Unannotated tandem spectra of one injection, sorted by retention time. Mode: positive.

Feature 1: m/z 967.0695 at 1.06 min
922.0046|100.0 920.4607|10.5 878.7999|12.5 728.6459|12.1 720.2194|11.2 707.4679|12.7 558.6821|9.8 380.0931|15.8 329.9219|14.1 229.0059|11.4

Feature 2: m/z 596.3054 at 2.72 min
410.2318|30.7 409.7203|100.0 375.1755|20.6 374.1720|64.3 330.1494|21.5 329.1368|20.2 273.1181|23.7 245.1121|25.7 226.1180|22.4 216.0954|24.6

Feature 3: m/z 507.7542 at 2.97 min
440.2120|37.2 438.2267|32.4 383.1938|81.0 287.1418|49.7 286.1393|100.0 195.0863|91.6 173.0919|41.7 167.0871|33.3 155.0804|33.3 116.0696|68.7

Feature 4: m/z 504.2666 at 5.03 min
504.2626|100.0 502.1982|12.0 486.2476|18.0 475.3536|12.9 385.2489|14.6 347.1096|14.1 289.1650|15.0 263.1583|11.6 253.1018|13.7 161.1293|13.5

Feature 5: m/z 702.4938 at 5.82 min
469.0948|8.4 467.1294|10.3 426.3195|8.8 423.2047|9.5 374.9908|8.6 290.2933|9.0 289.2910|33.4 288.2902|100.0 164.9198|15.7 85.0979|8.2

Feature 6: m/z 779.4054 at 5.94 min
460.9503|8.8 437.1919|12.6 385.0930|8.8 363.2240|9.2 305.2392|9.5 304.2310|18.1 303.2306|100.0 288.2952|9.3 286.2890|9.7 282.2505|10.7

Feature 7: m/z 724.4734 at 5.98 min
502.7642|9.3 496.0919|7.9 439.2013|11.9 438.1972|17.5 437.1934|100.0 354.3690|7.5 310.9052|8.4 305.2828|8.9 288.2919|8.0 204.0876|7.5

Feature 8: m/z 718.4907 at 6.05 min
639.1569|5.7 495.0257|5.8 476.8982|6.4 438.1922|8.1 437.1934|17.0 363.9830|6.4 305.2910|19.6 304.2840|100.0 256.2592|5.9 82.9423|5.6

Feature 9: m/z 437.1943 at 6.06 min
437.1945|100.0 357.1550|11.9 355.1330|12.1 325.2484|15.6 303.1218|14.2 299.2265|24.7 211.8099|11.5 147.0050|13.6 120.0819|13.6 104.9995|13.2

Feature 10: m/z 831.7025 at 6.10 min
506.8240|10.8 504.3568|11.9 437.1911|12.9 307.1802|10.1 277.1740|9.7 186.0763|11.4 185.0768|10.1 184.0723|100.0 140.0632|9.7 78.9895|11.1

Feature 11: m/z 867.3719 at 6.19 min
621.4658|5.9 605.5488|6.6 551.1664|5.7 523.1534|5.6 455.1663|10.8 454.1685|12.8 453.1667|100.0 438.1932|6.8 437.1920|14.1 311.3051|5.4

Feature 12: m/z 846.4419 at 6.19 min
661.6163|17.1 566.9630|14.9 561.3963|14.9 437.1935|100.0 416.2045|21.7 415.2127|59.5 204.0821|15.1 184.0728|48.1 120.0840|18.2 119.0820|31.2

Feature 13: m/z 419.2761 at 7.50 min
419.2769|100.0 401.3121|14.4 229.1591|14.4 185.0743|15.6 184.0744|20.5 140.9963|14.6 138.0892|16.5 137.0587|16.3 117.0665|17.7 107.0792|28.6

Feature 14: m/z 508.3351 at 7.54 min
508.3327|100.0 409.1633|16.3 367.3221|17.4 311.0843|13.2 238.0978|14.1 205.0809|12.8 171.0598|13.4 126.0465|13.8 104.1036|42.6 86.0911|14.0

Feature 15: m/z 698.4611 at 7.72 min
665.4556|8.7 664.4570|11.9 648.4175|9.1 450.7062|9.4 373.6721|10.7 278.9610|9.0 238.0933|10.0 204.0965|8.6 184.0722|100.0 108.0545|10.1

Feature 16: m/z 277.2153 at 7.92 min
244.1537|12.4 172.8828|10.9 150.0622|10.7 150.0282|13.7 149.0228|100.0 123.1133|10.9 121.0242|12.4 97.0625|13.2 95.0849|13.9 93.0297|11.1

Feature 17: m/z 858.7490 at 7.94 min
580.5318|12.5 579.5332|14.8 561.5038|57.5 560.5010|100.0 321.2397|30.1 283.0209|19.9 204.0848|18.8 186.0801|13.2 184.0715|71.9 139.0581|15.5

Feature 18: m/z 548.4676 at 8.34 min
548.4683|100.0 545.4217|12.8 305.2139|12.4 293.2066|9.5 288.2872|7.9 271.2816|17.9 270.2801|93.1 220.1751|12.6 219.1733|64.2 88.0732|10.8

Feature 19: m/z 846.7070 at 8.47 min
661.6033|16.9 366.1432|7.9 264.2659|17.3 204.0825|23.3 186.0773|7.4 185.0739|22.4 184.0715|100.0 124.9972|7.4 123.1351|7.5 99.1197|8.5

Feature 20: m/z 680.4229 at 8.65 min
680.4196|42.7 677.4896|6.0 480.4991|6.6 382.2197|6.4 350.1607|5.9 264.2719|7.0 204.0834|7.4 185.0757|7.5 184.0723|100.0 86.0941|10.4

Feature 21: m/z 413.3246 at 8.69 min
413.3263|100.0 361.3035|12.8 313.2869|13.0 281.1834|13.2 264.2609|15.1 184.0731|26.4 135.0811|15.5 133.0647|13.0 111.0465|13.6 101.0671|12.8

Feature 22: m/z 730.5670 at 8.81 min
669.4896|11.5 591.5394|10.2 543.4939|15.7 265.1667|8.3 185.0743|10.9 184.0721|100.0 177.1127|11.8 133.0843|26.8 124.9952|9.0 89.0570|12.5

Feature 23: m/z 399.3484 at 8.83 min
333.3057|13.2 326.3097|15.4 296.2953|26.9 282.3168|15.0 264.2650|41.4 247.2441|14.0 189.1308|13.0 184.0725|100.0 183.9804|13.4 173.1780|13.2

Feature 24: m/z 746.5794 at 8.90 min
606.5460|10.8 605.5472|28.1 427.9419|4.7 363.2208|4.4 214.0867|4.4 185.0747|7.3 184.1138|4.4 184.0727|100.0 144.0695|4.6 135.1131|7.3

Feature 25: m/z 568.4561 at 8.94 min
568.4633|19.9 298.3103|100.0 286.3062|17.1 279.1869|15.9 218.1602|16.2 184.0729|15.5 169.0878|31.9 167.0569|18.0 155.1054|15.5 99.0614|16.2

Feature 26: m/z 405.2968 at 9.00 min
405.2948|32.6 269.2197|28.0 265.2761|30.9 264.2692|34.3 210.1725|28.0 184.0694|100.0 182.0837|30.5 124.9983|69.9 124.0857|28.8 95.0577|34.7

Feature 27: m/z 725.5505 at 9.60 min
725.5613|33.8 666.4789|49.6 583.5137|28.5 560.5018|23.7 542.4895|26.1 365.2566|21.6 361.2716|48.2 339.2915|21.1 337.2712|20.9 184.0710|100.0

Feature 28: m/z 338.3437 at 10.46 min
338.3445|100.0 298.3163|13.8 296.1516|12.9 216.8827|13.4 138.1036|13.6 126.0869|12.5 124.1214|12.0 119.0821|12.0 99.0647|12.7 88.0891|17.0

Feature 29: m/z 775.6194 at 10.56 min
757.6381|3.8 721.4813|8.7 633.5728|3.8 597.4910|7.7 533.4013|4.6 508.5577|5.7 426.3895|4.3 185.0748|11.9 184.0720|100.0 146.9793|7.5

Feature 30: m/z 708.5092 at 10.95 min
665.4587|16.1 664.4516|30.0 663.4526|56.7 608.3909|34.3 607.3893|100.0 552.3331|27.5 551.3292|77.8 496.2665|16.6 495.2655|39.0 184.0723|38.0

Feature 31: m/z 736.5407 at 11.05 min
664.4592|29.6 608.3935|37.9 607.3898|16.9 597.4745|15.2 551.3281|17.1 495.1937|13.1 380.2751|11.6 184.0921|26.6 184.0720|100.0 125.1277|11.6

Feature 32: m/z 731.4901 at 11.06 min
688.4424|20.1 687.4410|90.2 686.4412|100.0 685.4330|9.7 663.4459|8.0 607.3907|5.4 589.5099|6.1 290.2479|5.2 193.2042|6.4 184.0732|34.5

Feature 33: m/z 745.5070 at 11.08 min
743.3867|20.1 663.4526|38.2 607.5683|20.8 606.5509|26.6 605.5452|34.2 551.3199|28.3 496.2598|17.9 184.0714|100.0 84.0777|29.5 83.0573|30.6

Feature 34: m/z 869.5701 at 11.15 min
209.1080|10.0 208.1224|13.6 208.1117|11.7 207.1224|100.0 206.1260|12.5 205.1169|8.3 205.0970|7.5 204.1182|10.4 190.0863|7.9 165.1108|27.5

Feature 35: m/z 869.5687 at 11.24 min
820.5822|7.2 273.1811|7.6 209.1047|18.4 208.1246|16.7 208.1059|21.9 207.1236|100.0 204.1458|10.7 184.0715|12.8 166.1183|7.3 165.1115|19.7

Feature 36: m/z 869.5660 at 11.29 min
786.5881|10.3 213.1079|10.6 209.1086|18.7 208.1277|15.4 208.1055|16.9 207.1227|100.0 205.0687|10.1 165.1110|28.1 150.0629|17.8 86.0579|11.0

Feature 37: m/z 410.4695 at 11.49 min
410.4696|100.0 264.2621|13.3 242.2849|17.8 224.7866|12.4 215.0971|11.4 184.0699|29.3 182.0630|13.5 124.0369|11.8 118.0881|12.0 113.0578|13.1

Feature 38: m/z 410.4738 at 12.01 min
410.4745|100.0 368.3904|16.3 200.2078|15.8 185.0775|15.4 165.0876|14.7 158.1574|14.0 134.0596|15.2 105.0700|13.4 101.0652|13.6 86.0968|15.4

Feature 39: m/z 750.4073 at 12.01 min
750.4009|12.1 747.6049|15.0 712.3960|32.6 711.3784|63.0 710.3908|34.9 709.3801|100.0 184.0719|51.4 124.9978|17.1 124.0876|12.7 99.1162|11.7

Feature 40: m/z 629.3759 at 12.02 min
629.3731|100.0 627.5687|15.9 626.6564|20.1 609.3913|15.6 504.5188|15.2 440.2934|17.1 288.2742|14.9 284.3021|16.1 189.1097|18.5 106.0739|18.2

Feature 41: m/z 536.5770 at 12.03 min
536.5768|100.0 417.0250|3.5 344.9785|3.4 286.3226|3.5 284.2953|7.7 282.3157|7.1 268.2993|5.6 256.2608|4.1 255.2823|3.4 101.0675|4.6

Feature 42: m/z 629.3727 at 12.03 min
629.3741|100.0 553.3337|14.5 495.5727|16.7 349.2833|18.6 311.3155|14.0 306.2054|14.0 215.0914|15.7 124.0855|17.6 118.0839|21.0 109.0963|16.2

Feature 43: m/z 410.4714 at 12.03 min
410.4719|100.0 368.3880|25.6 252.2677|11.1 228.2693|11.3 228.2333|11.0 227.1984|12.1 224.1317|11.3 199.0753|11.0 184.0714|13.6 128.0563|10.8

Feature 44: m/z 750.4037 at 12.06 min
750.3952|9.5 712.3766|23.7 711.3829|48.5 710.3845|39.6 709.5192|11.3 709.3798|100.0 607.5562|11.6 606.5475|10.5 605.5462|20.7 184.0707|48.5

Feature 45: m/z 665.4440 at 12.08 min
663.6363|7.5 649.6453|8.3 291.2278|8.6 283.2809|9.4 282.2771|19.1 265.2714|14.4 264.2668|100.0 253.2716|19.5 252.2688|18.9 125.1021|8.4

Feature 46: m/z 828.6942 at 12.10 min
811.6774|14.9 810.6850|34.2 648.6261|29.8 631.6242|28.9 630.6171|61.6 282.2785|20.3 265.2689|19.4 264.2689|100.0 252.2703|27.7 184.0732|47.7

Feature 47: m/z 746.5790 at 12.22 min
709.3716|14.3 606.5477|26.5 605.6407|12.0 605.5479|64.0 534.5203|11.7 265.2533|14.2 264.2714|18.6 184.0715|100.0 149.1358|11.7 123.1199|11.4

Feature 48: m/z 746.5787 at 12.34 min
726.5703|7.8 606.5508|19.7 605.5463|30.5 577.5427|10.5 577.4807|7.8 341.3096|12.9 287.1709|8.2 185.0762|8.9 184.0715|100.0 124.9975|8.2

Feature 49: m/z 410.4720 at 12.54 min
410.4681|100.0 355.3011|10.0 307.2148|8.7 184.0730|9.4 149.1382|8.7 129.0547|8.9 124.0841|9.4 109.0994|8.6 103.0550|8.9 83.0853|11.2

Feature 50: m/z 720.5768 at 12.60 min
720.5801|9.0 718.5491|8.4 623.3885|10.9 579.5312|10.2 578.5281|15.2 577.5159|36.9 397.1699|10.2 184.0726|100.0 97.1312|8.7 97.0783|9.8

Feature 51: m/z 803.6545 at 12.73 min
800.5856|14.2 747.5944|9.8 661.6146|15.3 621.6580|10.8 461.2656|10.2 385.2680|10.0 255.2216|11.0 185.0791|17.8 184.0718|100.0 109.0982|10.8

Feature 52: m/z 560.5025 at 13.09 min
560.5032|100.0 558.4897|3.5 501.4338|2.7 469.3199|2.3 431.4581|2.3 192.0983|3.0 162.0775|2.3 125.0667|2.9 124.0861|2.5 109.0883|2.7

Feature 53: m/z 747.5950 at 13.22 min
606.5525|14.1 605.5515|20.7 603.5325|8.8 339.2830|4.6 308.2938|5.5 265.2714|6.2 204.0875|5.6 185.0749|15.5 184.0725|100.0 125.0019|5.1

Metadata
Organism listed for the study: Pseudomonas aeruginosa group
Instrument: maXis
Health: cystic fibrosis
Setting: pH 5.5
Material: sputum culture in artificial CF medium
Dataset: WinCF pH Experiments
